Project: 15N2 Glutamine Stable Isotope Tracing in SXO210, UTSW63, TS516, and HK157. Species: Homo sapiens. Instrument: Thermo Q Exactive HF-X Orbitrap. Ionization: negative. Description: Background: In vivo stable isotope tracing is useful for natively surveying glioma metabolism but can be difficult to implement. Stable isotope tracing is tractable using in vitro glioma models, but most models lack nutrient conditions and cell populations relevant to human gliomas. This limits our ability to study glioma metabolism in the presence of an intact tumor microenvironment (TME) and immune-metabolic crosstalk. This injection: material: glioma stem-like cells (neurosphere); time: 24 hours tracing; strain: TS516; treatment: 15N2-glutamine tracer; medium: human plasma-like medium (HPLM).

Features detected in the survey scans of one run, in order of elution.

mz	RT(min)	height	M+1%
169.002	3.31	4.0e4	-
113.952	3.31	3.8e4	-
221.082	3.31	3.4e4	-
134.973	3.33	3.4e5	11
138.987	3.33	2.5e5	-
125.025	3.33	2.3e5	-
157.989	3.33	1.1e5	-
212.079	3.33	8.2e4	-
105.017	3.33	7.1e4	-
125.007	3.33	5.5e4	-
185.057	3.33	5.2e4	-
223.099	3.33	4.8e4	-
151.040	3.33	4.7e4	-
109.025	3.33	4.6e4	-
212.027	3.33	4.5e4	-
155.037	3.33	4.2e4	-
197.958	3.33	3.9e4	-
187.097	3.33	3.9e4	-
367.033	3.33	3.6e4	-
176.983	3.35	6.0e5	-
173.957	3.35	1.8e5	-
94.997	3.35	1.6e5	-
242.985	3.35	1.3e5	-
232.979	3.35	6.1e4	-
240.016	3.35	3.9e4	-
330.901	3.35	3.8e4	-
115.003	3.35	3.7e4	-
202.907	3.35	3.4e4	-
174.954	3.37	1.5e5	-
292.891	3.37	6.4e4	-
188.939	3.37	4.2e4	-
170.996	3.37	3.9e4	-
165.041	3.37	3.7e4	-
154.947	3.39	5.6e5	-
192.957	3.39	2.4e5	-
168.031	3.39	2.3e5	-
168.999	3.39	9.8e4	-
127.076	3.39	9.5e4	-
231.974	3.39	6.0e4	-
314.927	3.39	4.7e4	-
305.215	3.39	4.4e4	-
292.917	3.39	4.2e4	-
373.045	3.39	3.9e4	-
164.978	3.39	3.9e4	-
184.983	3.39	3.7e4	-
230.916	3.39	3.4e4	-
74.033	3.41	7.8e4	-
174.964	3.41	5.8e4	-
184.963	3.41	5.7e4	-
291.200	3.41	5.6e4	-
261.029	3.41	4.0e4	-
168.984	3.43	1.1e5	-
270.880	3.43	6.9e4	-
130.051	3.43	3.9e4	-
165.013	3.45	1.3e5	-
327.181	3.45	7.8e4	-
139.978	3.45	5.2e4	-
236.021	3.45	4.7e4	-
266.151	3.45	4.1e4	-
124.996	3.47	1.5e5	-
384.831	3.47	9.9e4	-
218.030	3.47	4.2e4	-
238.901	3.47	3.7e4	-
204.970	3.47	3.6e4	-
179.056	3.47	3.5e4	-
124.991	3.49	1.6e5	-
162.077	3.49	1.3e5	-
171.066	3.49	1.1e5	-
213.018	3.49	1.1e5	-
371.059	3.49	9.7e4	-
125.996	3.49	8.4e4	-
184.026	3.49	7.0e4	-
273.128	3.49	5.2e4	-
246.890	3.49	4.8e4	-
361.242	3.49	4.3e4	-
298.156	3.49	3.6e4	-
155.037	3.49	3.6e4	-
261.134	3.51	5.6e4	-
185.998	3.51	5.6e4	-
225.007	3.51	4.2e4	-
313.078	3.51	3.5e4	-
248.581	3.53	1.0e5	-
212.079	3.53	7.3e4	-
101.080	3.53	4.1e4	-
164.049	3.53	3.7e4	-
160.999	3.53	3.6e4	-
94.964	3.55	1.1e5	-
211.965	3.55	7.3e4	-
135.986	3.55	7.1e4	-
241.072	3.55	5.3e4	-
228.985	3.55	3.9e4	-
145.050	3.55	3.7e4	-
243.016	3.55	3.4e4	-
136.045	3.56	5.9e4	-
188.010	3.56	5.5e4	-
108.983	3.56	4.0e4	-
384.985	3.58	8.0e4	-
97.968	3.58	4.6e4	-
160.015	3.60	1.5e5	-
162.940	3.60	1.1e5	-
158.927	3.60	9.6e4	-
185.998	3.60	6.8e4	-
154.914	3.62	3.2e5	-
121.944	3.62	1.2e5	-
385.110	3.62	9.3e4	-
269.063	3.62	6.8e4	-
209.977	3.62	6.7e4	-
186.041	3.62	4.4e4	-
249.077	3.62	4.3e4	-
223.100	3.62	4.0e4	-
164.049	3.62	3.8e4	-
142.953	3.64	2.1e5	-
115.934	3.64	1.4e5	-
166.016	3.64	7.5e4	-
140.936	3.64	6.7e4	-
205.964	3.64	4.7e4	-
131.908	3.66	4.8e4	-
110.981	3.66	4.3e4	-
314.025	3.68	4.0e4	-
200.129	3.68	3.8e4	-
272.032	3.70	1.1e5	-
117.931	3.70	4.0e4	-
223.029	3.70	3.7e4	-
310.013	3.70	3.7e4	-
174.963	3.72	3.9e4	-
233.103	3.72	3.5e4	-
73.970	3.74	2.3e5	-
101.042	3.74	4.4e4	-
159.102	3.74	4.1e4	-
184.965	3.74	4.0e4	-
136.018	3.74	3.8e4	-
80.965	3.74	3.4e4	-
162.982	3.74	3.4e4	-
497.167	3.76	3.7e4	-
94.982	3.78	7.7e4	-
105.960	3.78	5.1e4	-
158.046	3.78	4.8e4	-
141.020	3.78	3.6e4	-
166.054	3.80	5.4e5	-
159.031	3.80	8.9e4	-
131.071	3.84	4.6e4	-
168.913	3.86	6.8e4	-
89.043	3.86	5.2e4	-
98.967	3.86	3.8e4	-
124.973	3.88	1.7e5	-
83.025	3.88	5.1e4	-
125.007	3.88	4.2e4	-
174.964	3.88	3.9e4	-
172.929	3.90	1.1e5	-
190.895	3.90	5.0e4	-
116.962	3.90	4.7e4	-
154.936	3.90	4.7e4	-
236.021	3.90	3.8e4	-
180.024	3.90	3.7e4	-
158.126	3.90	3.6e4	-
384.952	3.90	3.4e4	-
110.025	3.90	3.4e4	-
194.940	3.92	9.4e4	-
196.900	3.92	7.7e4	-
224.861	3.92	7.5e4	-
246.890	3.92	4.1e4	-
174.509	3.94	4.0e4	-
78.967	3.94	3.5e4	-
250.906	3.94	3.4e4	-
206.046	3.94	3.4e4	-
330.901	3.96	3.8e4	-
818.591	3.96	3.5e4	-
157.006	3.96	3.5e4	-
349.022	3.98	5.9e4	-
93.034	3.98	4.4e4	-
203.032	4.00	6.3e4	-
136.012	4.00	4.6e4	-
127.999	4.00	4.3e4	-
262.872	4.00	4.0e4	-
287.161	4.00	3.9e4	-
192.066	4.02	1.6e5	-
192.903	4.02	4.2e4	-
121.031	4.04	3.4e5	-
119.947	4.04	3.0e5	-
137.991	4.04	6.1e4	-
88.048	4.04	5.0e4	-
238.901	4.04	4.4e4	-
178.963	4.04	4.0e4	-
158.989	4.05	7.4e4	-
164.984	4.05	5.0e4	-
385.113	4.07	1.1e5	-
156.955	4.07	8.4e4	-
73.041	4.07	6.5e4	-
125.003	4.07	6.4e4	-
101.079	4.07	5.1e4	-
278.846	4.07	4.7e4	-
160.969	4.07	4.5e4	-
168.949	4.09	1.9e5	-
96.977	4.09	1.3e5	-
168.993	4.09	1.0e5	-
384.985	4.09	9.6e4	-
105.017	4.09	7.5e4	-
197.958	4.09	4.3e4	-
142.929	4.09	3.6e4	-
149.994	4.11	1.3e5	-
225.005	4.11	3.6e4	-
222.976	4.11	3.5e4	-
154.087	4.11	3.5e4	-
384.960	4.13	1.5e5	-
96.244	4.13	3.4e4	-
296.006	4.15	5.6e4	-
305.864	4.15	4.0e4	-
223.919	4.15	3.6e4	-
130.957	4.19	3.6e4	-
94.998	4.21	7.6e4	-
95.986	4.21	3.6e4	-
126.017	4.23	5.9e5	-
167.010	4.23	4.8e4	-
190.054	4.25	4.1e5	5
169.031	4.25	1.9e5	-
94.964	4.25	7.2e4	-
229.113	4.25	6.0e4	-
136.045	4.25	4.7e4	-
185.014	4.25	4.1e4	-
141.048	4.25	3.7e4	-
308.891	4.27	5.0e4	-
214.939	4.29	1.1e5	-
254.874	4.31	5.3e4	-
212.874	4.31	4.9e4	-
159.066	4.31	4.7e4	-
146.046	4.31	4.5e4	-
384.832	4.33	1.3e5	-
244.905	4.33	1.1e5	-
384.985	4.33	1.0e5	-
757.915	4.33	4.5e4	-
720.897	4.35	5.1e4	109
135.986	4.35	4.6e4	-
255.016	4.35	3.7e4	-
166.016	4.37	5.2e4	-
229.055	4.37	4.4e4	-
168.985	4.39	1.5e5	-
73.018	4.39	6.0e4	-
185.998	4.39	4.3e4	-
304.045	4.41	7.0e4	-
126.019	4.41	4.5e4	-
99.045	4.41	3.8e4	-
241.048	4.41	3.8e4	-
348.092	4.43	1.6e5	-
384.957	4.43	8.1e4	-
324.048	4.43	6.3e4	-
370.074	4.43	5.0e4	-
310.877	4.43	4.5e4	-
158.082	4.43	4.0e4	-
364.066	4.43	3.9e4	-
224.013	4.43	3.6e4	-
302.066	4.44	5.3e5	10
266.089	4.44	4.6e5	13
288.071	4.44	1.2e5	-
135.044	4.44	7.4e4	-
107.036	4.44	4.7e4	-
385.110	4.46	1.2e5	-
329.085	4.46	1.1e5	-
386.048	4.46	5.1e4	-
152.017	4.46	4.1e4	-
179.056	4.46	4.1e4	-
117.055	4.48	9.2e4	-
145.061	4.48	3.6e4	-
168.985	4.50	1.3e5	-
225.028	4.50	3.6e4	-
202.037	4.52	1.4e5	-
384.829	4.52	1.1e5	-
209.054	4.52	7.5e4	-
140.986	4.52	7.2e4	-
198.965	4.52	6.4e4	-
187.072	4.52	6.3e4	-
358.123	4.52	5.3e4	-
331.104	4.52	3.9e4	-
180.926	4.54	3.9e4	-
194.020	4.54	3.9e4	-
224.862	4.56	7.2e4	-
208.095	4.58	8.7e4	-
146.028	4.58	6.1e4	-
208.065	4.60	9.2e4	-
100.985	4.60	6.4e4	-
303.027	4.60	4.4e4	-
85.029	4.62	3.0e5	-
169.030	4.62	2.0e5	-
168.993	4.62	9.7e4	-
244.982	4.62	5.2e4	-
73.031	4.62	3.9e4	-
119.059	4.62	3.9e4	-
136.991	4.64	9.3e4	-
176.038	4.64	9.3e4	-
184.984	4.64	3.4e4	-
228.932	4.66	4.6e4	-
120.066	4.66	3.4e4	-
148.061	4.68	1.4e5	-
141.020	4.68	5.0e4	-
178.934	4.68	4.9e4	-
122.967	4.68	3.6e4	-
119.037	4.70	4.0e4	-
74.962	4.70	3.7e4	-
137.035	4.72	1.3e5	-
96.977	4.72	1.0e5	-
294.034	4.72	4.0e4	-
230.913	4.72	3.9e4	-
305.078	4.74	1.2e5	-
278.060	4.74	9.7e4	-
302.104	4.74	9.5e4	-
318.078	4.74	4.3e4	-
321.052	4.74	4.1e4	-
95.986	4.74	3.8e4	-
320.057	4.74	3.6e4	-
260.093	4.76	8.0e4	-
229.113	4.77	8.5e4	-
101.080	4.77	4.0e4	-
132.020	4.79	4.2e4	-
141.923	4.79	3.5e4	-
325.065	4.81	1.0e5	-
355.063	4.81	6.3e4	-
349.055	4.81	4.8e4	-
335.061	4.81	4.3e4	-
347.047	4.81	3.5e4	-
111.020	4.83	3.4e5	-
273.060	4.83	2.0e5	-
333.081	4.83	1.0e5	-
289.034	4.83	1.0e5	-
336.056	4.83	7.7e4	-
309.037	4.83	7.0e4	-
166.017	4.83	6.3e4	-
303.083	4.83	6.1e4	-
371.037	4.83	5.5e4	-
203.021	4.83	4.9e4	-
341.039	4.83	4.8e4	-
363.021	4.83	3.4e4	-
279.039	4.85	2.3e5	15
112.040	4.85	2.1e5	-
228.983	4.85	1.1e5	-
180.952	4.85	9.8e4	-
306.058	4.85	9.8e4	-
229.041	4.85	7.2e4	-
110.025	4.85	7.0e4	-
139.051	4.85	5.7e4	-
72.993	4.87	5.7e5	-
128.010	4.87	4.3e5	-
204.913	4.87	2.7e5	-
167.057	4.87	5.9e4	-
296.100	4.89	3.9e4	-
168.994	4.91	8.7e4	-
384.986	4.91	7.2e4	-
94.998	4.91	5.0e4	-
82.954	4.93	1.1e5	-
220.008	4.93	1.0e5	-
110.975	4.93	8.9e4	-
224.860	4.93	7.0e4	-
168.050	4.93	4.2e4	-
276.853	4.93	4.1e4	-
72.993	4.95	6.2e5	-
100.022	4.95	2.4e5	-
172.987	4.95	6.2e4	-
192.990	4.95	6.2e4	-
217.034	4.95	6.1e4	-
84.951	4.95	4.8e4	-
92.025	4.95	4.5e4	-
254.990	4.95	4.2e4	-
135.986	4.95	3.9e4	-
185.014	4.95	3.9e4	-
294.982	4.95	3.5e4	-
144.012	4.97	1.7e5	-
157.013	4.97	1.6e5	-
239.016	4.97	4.6e4	-
94.998	4.99	4.3e4	-
136.044	4.99	4.1e4	-
188.939	5.01	6.6e4	-
229.054	5.01	5.2e4	-
94.963	5.01	4.8e4	-
187.097	5.01	4.4e4	-
73.018	5.01	4.4e4	-
330.902	5.01	3.9e4	-
340.924	5.01	3.6e4	-
310.935	5.01	3.4e4	-
220.887	5.03	2.3e5	-
270.935	5.03	9.9e4	-
326.851	5.03	5.4e4	-
191.082	5.05	9.8e4	-
164.978	5.05	5.6e4	-
114.980	5.05	4.7e4	-
222.885	5.05	4.4e4	-
158.126	5.05	3.5e4	-
72.993	5.07	5.6e5	-
118.969	5.07	9.7e4	-
229.113	5.07	8.0e4	-
238.910	5.07	6.9e4	-
385.115	5.07	6.5e4	-
179.056	5.07	4.4e4	-
141.012	5.09	7.5e4	-
292.917	5.09	5.3e4	-
196.026	5.09	3.5e4	-
358.856	5.11	4.8e4	-
118.918	5.11	3.5e4	-
254.884	5.11	3.5e4	-
231.054	5.11	3.4e4	-
270.101	5.13	3.3e5	-
115.040	5.13	3.0e5	-
162.960	5.13	7.8e4	-
